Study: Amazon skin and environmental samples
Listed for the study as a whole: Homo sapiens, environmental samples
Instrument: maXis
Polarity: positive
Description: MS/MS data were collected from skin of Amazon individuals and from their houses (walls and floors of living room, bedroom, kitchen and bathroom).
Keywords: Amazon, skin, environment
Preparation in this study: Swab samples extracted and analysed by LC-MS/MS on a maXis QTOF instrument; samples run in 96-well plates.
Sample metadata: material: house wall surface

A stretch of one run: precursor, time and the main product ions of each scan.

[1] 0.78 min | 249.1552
99.0461 [199]
107.0917 [311]
122.0650 [223]
127.0436 [227]
136.9525 [235]
143.0184 [171]
145.0416 [227]
158.9699 [163]
167.0716 [127]
171.0757 [231]
177.0213 [207]
179.0266 [199]
185.0320 [239]
186.1505 [135]
187.0684 [147]
188.0922 [219]
194.0498 [275]
212.8915 [199]
213.0656 [267]
215.0376 [307]
227.0126 [354]
228.9578 [179]
230.0269 [215]
230.0812 [127]
232.0182 [231]
233.0793 [203]
241.0745 [163]
249.1535 [1000]

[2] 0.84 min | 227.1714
81.0699 [233]
97.9914 [175]
100.1114 [402]
101.9698 [152]
107.0833 [161]
114.0924 [147]
136.0767 [155]
143.9589 [170]
143.9947 [195]
151.1139 [195]
153.0280 [149]
153.0945 [158]
166.1707 [187]
167.0696 [187]
170.0552 [149]
183.0899 [261]
183.1221 [198]
184.0935 [178]
185.0048 [190]
191.1417 [241]
198.0720 [175]
206.0607 [213]
209.1256 [178]
209.1542 [190]
209.1611 [284]
216.1145 [149]
219.0941 [164]
227.1738 [1000]

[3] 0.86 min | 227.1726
95.0839 [378]
97.9884 [384]
100.1115 [689]
127.0727 [348]
127.1106 [402]
136.0768 [390]
138.9723 [342]
139.0409 [421]
143.9590 [366]
149.1380 [451]
151.1110 [415]
153.0929 [378]
155.0727 [342]
167.0647 [1000]
168.0984 [384]
171.0315 [329]
181.0006 [348]
186.9570 [445]
191.1473 [378]
191.1737 [335]
193.1535 [329]
199.0639 [348]
201.0716 [396]
204.9750 [384]
205.0291 [518]
207.1010 [366]
208.0662 [439]
217.0509 [439]

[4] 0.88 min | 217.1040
99.0442 [150]
111.0782 [147]
120.0636 [156]
132.0990 [169]
137.0224 [196]
137.0619 [131]
141.0921 [188]
155.0367 [139]
157.0258 [156]
157.0856 [94]
158.0764 [228]
173.0786 [129]
174.1033 [131]
174.9669 [188]
176.0335 [166]
177.0426 [86]
179.0333 [139]
182.0693 [91]
183.0605 [137]
183.0982 [156]
190.0825 [110]
196.0796 [129]
198.0695 [137]
198.1534 [118]
200.1228 [129]
201.1535 [147]
213.9459 [126]
217.1027 [1000]

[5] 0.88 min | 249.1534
109.1029 [96]
113.0586 [92]
115.1205 [90]
136.0699 [102]
149.0944 [104]
155.0193 [124]
170.0710 [108]
172.0940 [118]
176.0362 [142]
198.0863 [92]
201.0576 [150]
205.0150 [100]
205.1232 [98]
206.9381 [86]
209.0052 [102]
209.0770 [90]
211.0161 [140]
213.1237 [104]
214.1291 [88]
215.1485 [148]
224.0302 [84]
225.1236 [130]
229.0120 [106]
230.1115 [116]
233.0794 [86]
235.0442 [114]
247.0813 [108]
249.1512 [1000]

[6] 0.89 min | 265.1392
85.1017 [271]
110.1040 [279]
111.1139 [312]
123.1173 [258]
125.0216 [242]
129.0730 [233]
133.0650 [238]
137.1323 [308]
143.0803 [246]
155.1109 [312]
161.0924 [229]
175.0169 [217]
175.0405 [217]
175.0642 [300]
193.0901 [213]
195.0204 [262]
201.0827 [213]
204.0511 [229]
207.1068 [283]
208.0635 [221]
227.9603 [221]
229.1234 [242]
247.0844 [217]
248.1109 [446]
249.1203 [221]
249.1512 [217]
253.0671 [250]
265.1382 [1000]

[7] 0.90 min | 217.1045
87.0921 [151]
90.9522 [151]
116.0310 [181]
124.0831 [173]
125.0950 [154]
125.9905 [113]
129.0526 [286]
132.1012 [192]
139.0732 [146]
141.0944 [135]
154.1271 [179]
155.0342 [121]
155.0986 [157]
158.0788 [168]
163.0819 [154]
163.1099 [159]
172.1021 [148]
173.0813 [146]
174.9380 [115]
177.0875 [126]
183.1331 [132]
184.1138 [143]
194.9371 [143]
199.0963 [173]
199.1373 [137]
201.1056 [135]
215.1135 [159]
217.1046 [1000]

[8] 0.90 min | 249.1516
87.0402 [766]
107.0485 [960]
118.0678 [727]
128.0721 [922]
143.0161 [649]
147.0791 [454]
151.0867 [818]
163.0769 [948]
165.0044 [493]
168.0650 [662]
171.0940 [480]
175.0326 [714]
175.9861 [1000]
183.1036 [883]
184.0005 [844]
185.0131 [480]
192.9989 [454]
204.9268 [753]
207.0696 [779]
208.0692 [895]
209.0138 [649]
215.0494 [584]
227.0816 [909]
230.0994 [649]
231.1047 [610]
231.1364 [960]
233.1553 [714]
236.0786 [350]

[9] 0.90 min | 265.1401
95.0956 [147]
98.0593 [152]
98.9730 [154]
98.9888 [131]
99.0758 [154]
105.0707 [129]
121.0699 [154]
127.0728 [124]
139.0334 [161]
153.0479 [145]
155.1060 [126]
158.9975 [150]
164.0609 [138]
167.1025 [159]
191.0842 [161]
205.1260 [178]
207.1011 [135]
218.1038 [166]
223.0630 [196]
230.0982 [206]
243.1037 [180]
248.1120 [329]
249.0383 [187]
249.1104 [248]
249.1461 [129]
249.2360 [147]
250.0841 [143]
265.1385 [1000]

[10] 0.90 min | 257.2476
81.0664 [652]
85.0962 [587]
99.0442 [685]
103.0731 [587]
109.0987 [717]
117.0892 [565]
121.1006 [685]
124.9905 [728]
133.0879 [565]
137.0556 [1000]
165.0926 [543]
169.1182 [587]
177.1722 [848]
184.0598 [554]
192.1768 [663]
195.0787 [533]
195.1287 [565]
197.0272 [685]
214.0768 [543]
214.1029 [576]
220.0754 [652]
221.0852 [565]
223.1414 [859]
229.9004 [554]
239.1431 [543]
241.1475 [533]
245.0574 [576]
248.0823 [815]

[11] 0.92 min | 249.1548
86.0562 [225]
109.0612 [175]
116.0695 [189]
133.0534 [256]
136.0605 [260]
164.0938 [228]
165.0477 [298]
165.0860 [133]
172.0522 [284]
175.1009 [137]
182.0987 [200]
183.0631 [179]
190.0988 [151]
191.0676 [126]
196.9406 [172]
199.0779 [168]
203.0717 [214]
204.0425 [211]
207.1067 [228]
207.9917 [221]
213.0336 [179]
214.1231 [140]
232.0484 [158]
235.1020 [281]
239.0599 [263]
240.0261 [175]
247.1811 [140]
249.1549 [1000]

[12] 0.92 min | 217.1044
87.0420 [129]
102.0522 [153]
112.0693 [166]
123.0378 [102]
129.0412 [172]
138.0668 [177]
138.0995 [115]
149.0263 [118]
153.0847 [131]
158.0804 [169]
159.0927 [107]
160.0621 [115]
171.0627 [145]
173.0837 [126]
182.1604 [113]
183.0979 [147]
187.0222 [126]
189.1160 [126]
192.9436 [107]
194.9481 [113]
196.0266 [142]
196.0683 [164]
197.0662 [241]
200.1002 [158]
207.0495 [129]
207.1124 [185]
210.1274 [153]
217.1030 [1000]

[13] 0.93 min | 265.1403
95.0878 [195]
98.0553 [186]
105.0686 [144]
106.0470 [165]
135.0837 [195]
137.1014 [189]
148.0765 [189]
150.0498 [165]
158.9974 [159]
163.1174 [162]
174.1027 [171]
191.0319 [168]
205.0862 [348]
206.1408 [177]
207.0266 [195]
209.0395 [207]
210.0381 [171]
219.0148 [165]
229.1292 [354]
231.0471 [171]
231.1559 [231]
237.9883 [171]
244.0282 [162]
247.1261 [183]
248.1092 [336]
249.1161 [198]
256.1662 [159]
265.1394 [1000]

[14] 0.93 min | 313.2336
124.9682 [137]
126.9697 [172]
154.0578 [105]
161.0294 [123]
164.0684 [163]
182.0772 [107]
183.0983 [188]
187.1663 [205]
194.9841 [170]
206.9007 [107]
206.9837 [126]
211.1661 [100]
218.0919 [95]
224.9922 [137]
237.1273 [130]
239.9214 [130]
250.9839 [107]
253.2187 [100]
261.1251 [137]
267.1736 [149]
277.1137 [163]
292.0805 [130]
296.1514 [109]
297.1552 [98]
298.2523 [98]
309.0500 [142]
311.2235 [98]
313.2354 [1000]

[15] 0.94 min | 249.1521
91.0546 [231]
107.0505 [160]
107.0669 [175]
108.8703 [142]
140.9715 [195]
144.0997 [163]
153.1314 [160]
159.0325 [189]
161.0949 [160]
169.1206 [139]
170.1253 [157]
181.0887 [157]
185.0103 [186]
188.1112 [163]
191.1115 [151]
204.0461 [145]
207.0598 [136]
208.0719 [157]
208.9935 [139]
213.1103 [169]
213.1322 [213]
231.0738 [154]
231.1025 [157]
233.1620 [228]
235.1507 [142]
244.1679 [151]
245.0478 [180]
249.1531 [1000]

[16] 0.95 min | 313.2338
85.0558 [149]
95.0820 [127]
103.0387 [129]
109.0633 [129]
110.0705 [171]
117.9360 [139]
123.0818 [181]
127.0436 [144]
129.0525 [127]
133.0465 [149]
149.0214 [127]
152.0705 [131]
153.0798 [136]
155.1133 [144]
161.1252 [139]
166.0580 [127]
179.0878 [134]
180.0891 [131]
182.0933 [169]
183.0711 [134]
197.1108 [136]
209.0452 [154]
249.1824 [146]
259.1658 [161]
269.1007 [171]
274.1958 [131]
277.1898 [181]
313.2328 [1000]

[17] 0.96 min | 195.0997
81.0664 [190]
85.0668 [166]
89.0586 [160]
91.0565 [169]
99.0857 [175]
117.0934 [221]
121.0327 [209]
125.0549 [163]
133.0901 [227]
134.0897 [172]
134.9428 [160]
136.0712 [163]
137.0502 [190]
142.0121 [172]
143.0350 [178]
149.0943 [196]
153.0527 [334]
153.0872 [178]
153.9474 [187]
159.0676 [193]
167.0176 [163]
172.0809 [203]
173.0759 [160]
177.0821 [215]
177.1192 [187]
178.0877 [215]
182.9878 [221]
195.1011 [1000]

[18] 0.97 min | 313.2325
100.0438 [166]
141.0920 [204]
149.0215 [163]
151.0524 [210]
155.1108 [160]
165.0528 [169]
168.9837 [219]
169.0483 [401]
179.0718 [188]
180.0735 [166]
183.1423 [176]
191.1336 [166]
195.0175 [166]
203.0554 [194]
210.9871 [185]
211.1662 [185]
218.0860 [163]
223.0135 [169]
239.1460 [172]
242.1253 [198]
242.9951 [157]
245.0385 [160]
274.0379 [154]
280.0636 [238]
295.0542 [191]
298.0154 [169]
311.1365 [232]
313.2345 [1000]

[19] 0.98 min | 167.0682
84.9605 [636]
85.0265 [496]
85.9106 [256]
86.0986 [364]
94.0265 [620]
98.9571 [595]
105.0381 [479]
109.0633 [355]
111.0823 [521]
120.0799 [545]
121.1050 [545]
123.1150 [306]
124.0830 [405]
124.9771 [421]
125.0660 [455]
127.0548 [604]
136.0443 [347]
139.9819 [455]
142.9803 [298]
143.0004 [479]
143.9638 [413]
144.0018 [496]
144.9913 [306]
149.0178 [430]
149.0749 [521]
149.9719 [413]
162.0072 [281]
167.0659 [1000]

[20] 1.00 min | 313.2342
91.0508 [216]
93.0728 [210]
109.0301 [268]
109.1028 [177]
123.0819 [216]
128.0765 [197]
133.0901 [203]
137.0619 [232]
148.1259 [248]
167.0742 [226]
168.0624 [210]
176.9843 [184]
180.0789 [223]
184.0193 [219]
199.0527 [203]
209.0856 [187]
213.1091 [194]
222.0883 [242]
228.0983 [181]
232.1242 [210]
254.1751 [210]
271.2615 [194]
275.1779 [190]
289.1119 [223]
289.9305 [274]
296.1275 [177]
311.3190 [223]
313.2346 [1000]

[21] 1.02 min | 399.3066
144.0377 [195]
157.1178 [166]
167.0818 [285]
182.0450 [242]
183.0969 [339]
185.0184 [213]
188.1303 [166]
202.0877 [199]
218.1212 [220]
219.0706 [220]
230.1324 [213]
236.0326 [217]
241.1423 [173]
253.1048 [191]
254.0926 [166]
258.0405 [166]
259.0794 [152]
265.1302 [173]
279.0398 [227]
280.9959 [184]
291.1978 [181]
309.9663 [166]
313.0928 [217]
339.0607 [199]
366.1847 [152]
370.0945 [166]
397.0891 [217]
399.3063 [1000]

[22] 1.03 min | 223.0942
76.0416 [143]
93.0688 [127]
95.0490 [113]
95.0838 [127]
97.0284 [158]
97.9706 [122]
97.9864 [131]
101.0604 [145]
111.0110 [104]
113.0521 [140]
123.0779 [127]
141.9575 [104]
149.0262 [491]
153.0526 [104]
155.0686 [127]
159.9714 [104]
165.0527 [138]
177.0741 [127]
178.0797 [143]
183.1021 [145]
187.0928 [104]
195.1256 [115]
201.0658 [115]
205.0119 [140]
205.1217 [118]
206.0750 [134]
208.1091 [120]
223.0961 [1000]

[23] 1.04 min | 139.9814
80.9429 [130]
91.0526 [222]
93.0305 [260]
95.0847 [260]
98.9708 [292]
101.0305 [281]
107.0874 [346]
109.0383 [281]
114.0903 [286]
116.9651 [584]
118.0526 [476]
121.0282 [865]
121.1070 [303]
123.0818 [741]
126.9629 [303]
127.0704 [216]
130.0526 [308]
139.9798 [1000]

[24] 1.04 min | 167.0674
84.9550 [628]
89.0566 [692]
107.0504 [807]
108.0442 [679]
109.0321 [859]
109.0695 [1000]
111.0550 [731]
113.0648 [590]
120.0787 [513]
125.0926 [538]
125.9863 [577]
126.0327 [898]
126.1443 [295]
126.9539 [833]
127.0189 [538]
136.0512 [602]
137.0780 [795]
142.9802 [474]
143.9954 [666]
144.9649 [295]
148.9704 [577]
149.0262 [731]
149.0553 [692]
149.9654 [987]
152.0729 [987]
156.0530 [564]
162.0096 [731]
164.0632 [833]

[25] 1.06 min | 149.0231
84.9605 [207]
88.9479 [132]
100.9905 [239]
102.0522 [157]
103.0346 [218]
103.0568 [268]
107.0484 [189]
113.9693 [136]
120.0852 [186]
121.0260 [68]
128.0426 [204]
130.0163 [193]
130.0481 [196]
132.0029 [179]
149.0235 [1000]

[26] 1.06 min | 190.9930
80.9447 [145]
87.0462 [139]
108.0896 [137]
116.0694 [156]
128.0545 [186]
130.0878 [268]
131.0726 [156]
131.9640 [139]
133.0373 [178]
133.0992 [158]
137.0315 [180]
137.0897 [150]
139.9799 [158]
144.9673 [178]
145.0319 [164]
150.0911 [150]
151.9650 [150]
155.1107 [145]
160.0519 [183]
162.0577 [139]
166.9713 [183]
167.9771 [1000]
169.9800 [194]
172.0990 [148]
173.0837 [139]
173.1164 [131]
180.0361 [137]
188.0621 [148]

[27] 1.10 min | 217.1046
87.0458 [55]
90.0539 [59]
101.0586 [69]
113.0925 [61]
122.0761 [83]
127.0482 [62]
129.0549 [62]
130.1231 [55]
132.0761 [63]
139.0451 [54]
144.0832 [54]
149.0386 [66]
155.1010 [63]
158.0838 [122]
171.0628 [73]
172.0983 [77]
175.0247 [66]
175.0695 [74]
176.9394 [53]
183.1025 [55]
184.0814 [75]
199.1229 [60]
201.0013 [69]
201.1080 [60]
202.1501 [88]
204.9951 [75]
214.0535 [84]
217.1058 [1000]

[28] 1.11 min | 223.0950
90.0614 [351]
123.0798 [288]
123.1106 [268]
132.9756 [239]
137.0977 [405]
141.9655 [200]
149.0992 [337]
158.9800 [249]
160.0521 [332]
161.0572 [185]
163.1233 [259]
178.0837 [185]
179.1092 [200]
181.0032 [244]
182.9810 [259]
188.0896 [342]
191.0897 [298]
200.0750 [283]
201.1225 [327]
205.0805 [190]
205.1232 [259]
206.0154 [249]
206.0810 [234]
207.0782 [239]
207.1326 [224]
208.0306 [239]
211.0652 [351]
223.0960 [1000]

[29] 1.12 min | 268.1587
86.0267 [471]
93.0670 [958]
101.0506 [555]
120.0048 [487]
121.1027 [571]
123.1239 [664]
133.1040 [504]
136.0800 [530]
141.0921 [513]
143.1088 [487]
149.0264 [521]
149.0895 [748]
151.0409 [504]
151.1453 [479]
152.9594 [487]
153.0553 [513]
157.0956 [471]
163.1048 [471]
171.0706 [479]
174.1028 [479]
184.0868 [462]
194.9371 [530]
209.1158 [672]
210.1230 [563]
249.1097 [815]
249.1586 [622]
250.1470 [521]
268.1572 [1000]

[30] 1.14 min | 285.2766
103.0730 [796]
121.0720 [759]
129.0525 [711]
136.1185 [590]
140.9881 [856]
167.0201 [663]
174.9693 [687]
181.0592 [663]
193.1175 [663]
199.0498 [771]
204.1362 [759]
220.0486 [675]
224.1699 [639]
231.0320 [796]
231.1075 [723]
233.1095 [627]
239.0058 [735]
245.0696 [711]
245.1349 [615]
247.9287 [687]
248.1416 [603]
259.1022 [771]
262.8207 [627]
263.0174 [663]
265.2532 [639]
270.9890 [1000]
275.1348 [687]
283.1561 [542]

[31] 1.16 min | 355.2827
85.0247 [185]
107.0834 [223]
141.1037 [216]
149.0554 [219]
160.9890 [199]
168.9966 [272]
169.0741 [282]
183.0630 [178]
183.0968 [495]
185.0887 [244]
189.1269 [185]
197.0810 [181]
203.0242 [188]
209.0798 [199]
213.0278 [178]
266.0731 [230]
268.0679 [240]
274.1135 [181]
290.0793 [254]
291.7340 [188]
295.1395 [199]
297.0998 [213]
310.0048 [226]
312.0278 [178]
312.9239 [251]
328.8810 [188]
345.1019 [209]
355.2812 [1000]

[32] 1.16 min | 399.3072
113.0606 [354]
119.0852 [490]
145.0517 [340]
172.0991 [497]
185.1049 [327]
199.0635 [347]
204.1078 [354]
211.0910 [354]
213.1409 [374]
223.0907 [340]
225.0309 [606]
225.1085 [1000]
230.1082 [327]
236.1089 [463]
243.0863 [361]
246.0042 [422]
255.1235 [327]
284.0601 [333]
293.1755 [367]
297.0209 [408]
310.1553 [436]
314.1454 [327]
317.1866 [340]
331.1165 [374]
339.0891 [401]
344.0354 [415]
359.1354 [483]
397.1550 [449]

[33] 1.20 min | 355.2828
86.0672 [229]
105.0319 [198]
127.0884 [202]
128.0224 [232]
137.0967 [214]
169.0807 [277]
170.1149 [236]
181.0485 [191]
183.0979 [240]
184.0947 [183]
197.0924 [315]
199.0974 [427]
201.1251 [202]
209.0883 [198]
215.1454 [247]
216.9776 [187]
245.1163 [191]
250.0807 [281]
264.1147 [247]
264.2537 [243]
271.1003 [217]
276.0622 [217]
286.0707 [206]
308.9975 [180]
315.2246 [198]
337.0831 [183]
338.2009 [183]
355.2817 [1000]

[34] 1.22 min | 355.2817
130.0889 [158]
136.1092 [171]
157.0804 [117]
173.0994 [117]
180.1001 [150]
183.0948 [265]
192.0388 [158]
193.0678 [132]
195.0984 [112]
196.1295 [132]
198.9740 [140]
212.0944 [158]
217.0303 [198]
221.1115 [130]
225.0846 [183]
234.9647 [117]
237.0140 [120]
244.9762 [125]
252.0558 [214]
267.1670 [117]
268.9474 [137]
277.1003 [107]
281.0425 [125]
283.1293 [181]
290.9433 [115]
314.0784 [112]
317.2043 [173]
355.2808 [1000]

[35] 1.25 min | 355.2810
128.0786 [218]
169.0504 [218]
170.0500 [179]
178.0807 [230]
179.1063 [175]
183.0989 [1000]
195.1006 [230]
197.0757 [206]
198.0812 [206]
211.0806 [218]
211.1024 [214]
213.1031 [179]
223.1232 [171]
228.0620 [222]
235.0439 [242]
247.0903 [282]
263.1301 [222]
266.0664 [238]
293.1549 [194]
297.0276 [214]
303.8573 [210]
313.2016 [206]
326.1500 [175]
331.2248 [182]
338.1203 [210]
342.0872 [242]
353.2557 [210]
355.2849 [679]

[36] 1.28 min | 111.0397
79.0156 [593]
83.0472 [431]
84.0503 [455]
87.0027 [447]
93.0679 [455]
99.0124 [1000]
99.0322 [488]
106.0346 [634]
108.0400 [553]
109.0259 [521]
111.0391 [521]

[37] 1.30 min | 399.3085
98.9808 [136]
115.8939 [176]
183.1016 [280]
194.0746 [117]
201.0630 [227]
207.0293 [221]
211.0967 [155]
215.0909 [133]
221.0849 [173]
224.9891 [197]
227.1203 [115]
227.1712 [115]
239.1275 [147]
241.1700 [165]
243.0436 [165]
249.1102 [155]
255.1171 [120]
299.1558 [141]
333.1453 [139]
341.2238 [128]
353.0168 [149]
354.0298 [131]
371.0780 [117]
379.0631 [141]
380.0973 [152]
397.1088 [139]
397.2017 [125]
399.3113 [1000]

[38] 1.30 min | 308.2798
89.0529 [718]
107.0710 [612]
107.0875 [553]
127.0368 [718]
133.1015 [671]
141.0467 [600]
149.1330 [588]
151.0694 [588]
151.0938 [577]
152.1023 [541]
169.0870 [588]
201.0518 [541]
204.1958 [647]
218.0566 [847]
218.1358 [659]
219.0617 [894]
220.0660 [718]
235.1689 [647]
236.9864 [541]
238.0783 [635]
247.1248 [706]
259.2394 [565]
261.2117 [859]
275.0359 [577]
289.0846 [553]
290.1232 [623]
291.2530 [859]
293.0508 [1000]

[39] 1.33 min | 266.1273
95.0851 [619]
98.9867 [691]
107.0828 [546]
108.0711 [598]
111.0760 [629]
112.0377 [619]
119.0852 [639]
122.0540 [536]
124.0321 [577]
127.0414 [546]
131.0544 [701]
149.0967 [804]
155.1108 [886]
163.1123 [526]
170.0527 [732]
177.0080 [680]
181.1181 [567]
183.0112 [556]
193.0596 [639]
198.9685 [567]
209.0481 [608]
209.1185 [619]
210.0121 [711]
230.1036 [598]
249.1079 [979]
249.1505 [773]
254.0514 [556]
266.1257 [1000]

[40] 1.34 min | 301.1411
86.0949 [125]
115.0757 [146]
128.0405 [153]
137.0592 [257]
137.1317 [130]
139.0356 [130]
139.0778 [149]
147.1152 [127]
151.0408 [184]
154.0529 [139]
154.0949 [172]
160.0721 [203]
169.0431 [141]
205.0775 [160]
213.0800 [134]
220.0811 [151]
243.1997 [127]
249.0789 [158]
249.1448 [132]
255.0950 [158]
258.2450 [224]
282.1268 [144]
283.0157 [182]
283.1562 [132]
284.1558 [130]
288.0986 [134]
289.7239 [156]
301.1413 [1000]

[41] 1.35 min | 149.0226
89.0623 [291]
107.0484 [235]
108.0752 [282]
109.1049 [273]
115.0671 [132]
121.0361 [291]
122.0299 [209]
131.0704 [222]
131.1022 [192]
135.0467 [239]
136.9944 [261]
149.0242 [1000]

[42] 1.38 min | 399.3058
98.9848 [242]
158.0813 [189]
159.0902 [220]
163.0768 [273]
172.0913 [212]
173.0817 [246]
183.0976 [239]
198.0722 [250]
199.0576 [303]
199.0891 [193]
207.0667 [197]
219.1001 [284]
221.1057 [227]
223.0878 [220]
225.1235 [273]
226.1029 [212]
227.0815 [231]
239.0862 [330]
241.1378 [277]
260.9902 [254]
269.1497 [277]
270.1683 [201]
281.0793 [205]
281.1460 [314]
295.0850 [197]
314.0821 [224]
389.2056 [258]
399.3066 [1000]

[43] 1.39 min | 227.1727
81.0693 [211]
93.0728 [179]
95.0491 [149]
100.1127 [320]
109.0996 [271]
111.0426 [146]
121.0371 [160]
121.0611 [206]
122.0651 [171]
123.0753 [146]
139.0849 [192]
139.1149 [203]
142.0903 [154]
149.0628 [160]
151.0402 [160]
152.0583 [173]
165.0886 [190]
169.0768 [168]
183.0255 [163]
191.1381 [154]
192.0390 [157]
200.9167 [157]
204.0227 [154]
207.0594 [179]
209.1554 [412]
211.1431 [203]
215.0173 [149]
227.1730 [1000]

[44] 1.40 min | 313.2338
85.0265 [181]
99.0442 [187]
109.0613 [196]
126.0931 [171]
133.1750 [178]
143.0398 [199]
155.1827 [165]
163.0743 [221]
174.9642 [156]
182.0854 [165]
183.0967 [187]
202.8686 [190]
207.0438 [215]
212.1004 [203]
225.1176 [206]
237.1489 [184]
237.2132 [174]
243.0975 [203]
254.0896 [196]
276.1945 [203]
278.2601 [221]
282.1102 [187]
291.6866 [227]
293.1757 [181]
293.2151 [196]
311.1331 [302]
311.2769 [171]
313.2353 [1000]

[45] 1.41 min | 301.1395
134.9728 [168]
137.0600 [439]
138.0388 [128]
139.0403 [128]
140.0760 [173]
144.9937 [128]
145.0488 [176]
161.0574 [144]
165.0196 [183]
167.1049 [144]
171.0991 [128]
181.0539 [181]
185.1536 [165]
189.0941 [128]
195.0472 [165]
198.0581 [141]
203.0909 [160]
211.0650 [170]
216.1146 [197]
224.0747 [152]
229.0479 [154]
238.8571 [205]
240.2294 [128]
255.0918 [160]
264.0986 [144]
265.0331 [157]
283.2264 [141]
301.1409 [1000]

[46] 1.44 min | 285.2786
95.0839 [415]
103.0729 [423]
107.0855 [423]
109.0570 [446]
120.9561 [438]
127.0771 [515]
131.0999 [469]
139.1059 [508]
159.0976 [515]
159.1302 [438]
171.0782 [531]
173.1543 [408]
175.1061 [431]
179.0850 [485]
181.1234 [446]
196.1824 [469]
199.0665 [469]
206.0636 [538]
209.1572 [423]
217.0947 [446]
225.0773 [615]
225.1174 [523]
226.0191 [508]
226.0968 [415]
227.0933 [508]
241.1545 [493]
265.8071 [415]
285.2758 [1000]

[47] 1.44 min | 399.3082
181.0405 [148]
185.0670 [157]
187.0357 [160]
189.0366 [182]
192.0333 [157]
199.0737 [291]
207.9801 [154]
211.1256 [162]
215.0608 [148]
221.0760 [171]
229.9875 [274]
230.0479 [171]
231.0621 [196]
233.1125 [190]
234.0909 [157]
236.0936 [168]
238.8907 [154]
239.0927 [157]
257.0992 [168]
285.0225 [151]
300.1710 [221]
341.1136 [151]
353.0055 [193]
359.1616 [162]
361.0668 [157]
382.0260 [165]
388.9582 [171]
399.3077 [1000]

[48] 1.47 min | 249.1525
101.0046 [237]
111.0488 [270]
127.0705 [170]
136.0768 [193]
140.1137 [133]
143.1087 [178]
185.0401 [122]
186.0746 [189]
189.0258 [141]
189.0559 [207]
191.1418 [156]
203.0611 [189]
203.1433 [170]
205.0433 [252]
206.1522 [133]
208.1351 [170]
208.9763 [133]
213.0394 [167]
213.1120 [189]
218.1066 [48]
224.8998 [85]
230.0963 [215]
231.0653 [178]
234.0181 [174]
235.0593 [204]
239.9522 [174]
244.9794 [174]
249.1552 [1000]

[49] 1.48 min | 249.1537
113.0543 [107]
116.0630 [194]
120.0613 [130]
121.0283 [148]
136.0744 [121]
145.0631 [116]
154.0702 [123]
161.0647 [178]
161.1303 [103]
165.0553 [153]
166.1938 [148]
168.0752 [173]
171.1079 [100]
182.0236 [144]
186.1125 [105]
187.1092 [123]
188.0703 [112]
191.0648 [126]
196.1351 [164]
202.9676 [135]
207.0513 [126]
208.1465 [126]
209.0797 [110]
220.1076 [100]
233.1612 [167]
240.2170 [137]
241.9333 [119]
249.1566 [1000]

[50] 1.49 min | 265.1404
95.0867 [333]
123.0796 [203]
137.0781 [197]
145.1014 [230]
149.0918 [187]
151.0694 [180]
165.0885 [253]
167.1101 [200]
169.0638 [180]
169.0870 [190]
174.0712 [177]
176.0762 [187]
199.0582 [203]
201.0744 [280]
204.0765 [253]
205.0860 [163]
205.1401 [187]
209.1130 [350]
211.0968 [203]
212.0945 [197]
221.0850 [200]
224.0360 [163]
229.1502 [257]
230.1022 [160]
243.0539 [187]
249.1385 [183]
263.1263 [157]
265.1389 [1000]

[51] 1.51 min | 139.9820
81.0323 [281]
81.0681 [276]
93.0343 [374]
94.0669 [281]
95.0819 [202]
95.9738 [177]
96.0498 [222]
97.0647 [576]
98.9570 [625]
99.0797 [182]
113.0957 [384]
116.9651 [562]
118.0461 [428]
121.0279 [291]
122.0188 [291]
126.9606 [409]
127.0502 [374]
130.0526 [286]
132.0394 [296]
139.9816 [1000]
